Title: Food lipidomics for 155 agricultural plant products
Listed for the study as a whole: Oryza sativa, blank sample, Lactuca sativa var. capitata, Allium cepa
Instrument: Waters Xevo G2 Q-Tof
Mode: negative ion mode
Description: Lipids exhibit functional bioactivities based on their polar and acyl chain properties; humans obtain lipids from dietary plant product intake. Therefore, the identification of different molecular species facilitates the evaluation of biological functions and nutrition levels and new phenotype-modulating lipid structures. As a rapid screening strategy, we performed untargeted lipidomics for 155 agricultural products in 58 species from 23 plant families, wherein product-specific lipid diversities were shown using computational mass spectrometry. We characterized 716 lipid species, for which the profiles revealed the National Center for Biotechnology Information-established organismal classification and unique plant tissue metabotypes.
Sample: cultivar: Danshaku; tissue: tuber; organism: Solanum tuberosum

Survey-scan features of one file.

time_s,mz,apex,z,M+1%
127,299.199,2.6e2,-,-
127,243.900,1.2e2,-,-
128,160.837,1.9e2,-,-
128,305.936,1.7e2,-,-
129,261.890,4.2e2,-,-
129,182.836,1.3e2,-,-
129,160.843,3.6e2,-,-
130,628.377,3.4e2,-,-
130,648.394,1.7e2,-,-
130,181.053,1.1e2,-,-
130,255.824,4.8e2,-,-
130,134.035,3.2e2,-,-
131,142.880,2.7e2,-,-
131,1175.715,1.3e2,-,-
132,148.053,1.4e2,-,-
132,678.374,2.8e2,-,-
132,624.381,2.8e2,-,-
133,134.891,9.8e1,-,-
133,116.027,1.3e2,-,-
133,199.805,3.4e2,-,-
133,102.948,1.8e2,-,-
133,259.810,1.7e2,-,-
134,297.872,3.3e2,-,-
134,318.714,1.7e2,-,-
134,118.924,1.7e2,-,-
135,261.888,3.5e2,-,-
135,257.821,3.4e2,-,-
135,724.344,2.4e2,-,-
135,324.713,1.7e2,-,-
135,182.834,1.6e2,-,-
135,158.979,2.6e2,-,-
135,160.839,1.4e2,-,-
135,137.011,1.3e2,-,-
135,220.844,1.2e2,-,-
135,341.915,1.0e2,-,-
136,628.361,2.1e2,-,-
136,261.892,4.1e2,-,-
136,162.840,3.3e2,-,-
136,134.035,2.3e2,-,-
137,101.936,1.6e2,-,-
137,148.049,1.5e2,-,-
137,600.346,2.0e2,-,-
137,130.039,1.4e2,-,-
137,199.805,4.6e2,-,-
137,255.821,4.5e2,-,-
138,243.899,2.4e2,-,-
138,263.892,1.8e2,-,-
138,255.825,4.0e2,-,-
138,299.202,2.5e2,-,-
138,303.935,1.4e2,-,-
138,265.889,1.2e2,-,-
139,177.906,1.5e2,-,-
139,305.941,1.3e2,-,-
139,134.894,1.1e2,-,-
139,182.837,2.5e2,-,-
139,121.039,2.3e2,-,-
140,320.714,3.1e2,-,-
140,144.922,1.9e2,-,-
140,322.715,4.9e2,-,-
140,259.819,2.8e2,-,-
140,141.867,1.2e2,-,-
141,116.928,1.8e2,-,-
141,142.882,2.3e2,-,-
141,130.039,1.5e2,-,-
142,243.899,3.6e2,-,-
142,106.036,1.5e2,-,-
142,148.053,1.2e2,-,-
142,137.024,1.0e2,-,-
142,195.813,4.0e2,-,-
142,109.034,3.9e2,-,-
142,162.840,2.2e2,-,-
142,200.857,1.5e2,-,-
143,144.882,4.1e2,-,-
143,611.382,2.7e2,-,-
143,121.044,1.5e2,-,-
143,378.146,3.4e2,-,-
143,137.040,2.3e2,-,-
143,137.008,1.4e2,-,-
144,160.840,4.0e2,-,-
144,146.965,1.9e2,-,-
144,423.143,2.0e2,-,-
144,255.823,4.0e2,-,-
144,438.055,3.5e2,-,-
144,101.931,1.8e2,-,-
145,396.114,2.8e2,-,-
145,299.202,2.3e2,-,-
145,148.048,1.6e2,-,-
145,261.890,2.3e2,-,-
146,322.715,3.4e2,-,-
146,225.800,1.8e2,-,-
146,159.978,2.2e2,-,-
146,144.882,2.8e2,-,-
147,162.837,3.1e2,-,-
147,177.903,1.5e2,-,-
147,480.301,2.9e2,-,-
148,320.713,4.4e2,-,-
148,324.715,1.7e2,-,-
148,142.883,2.3e2,-,-
148,122.034,1.3e2,-,-
148,134.893,2.2e2,-,-
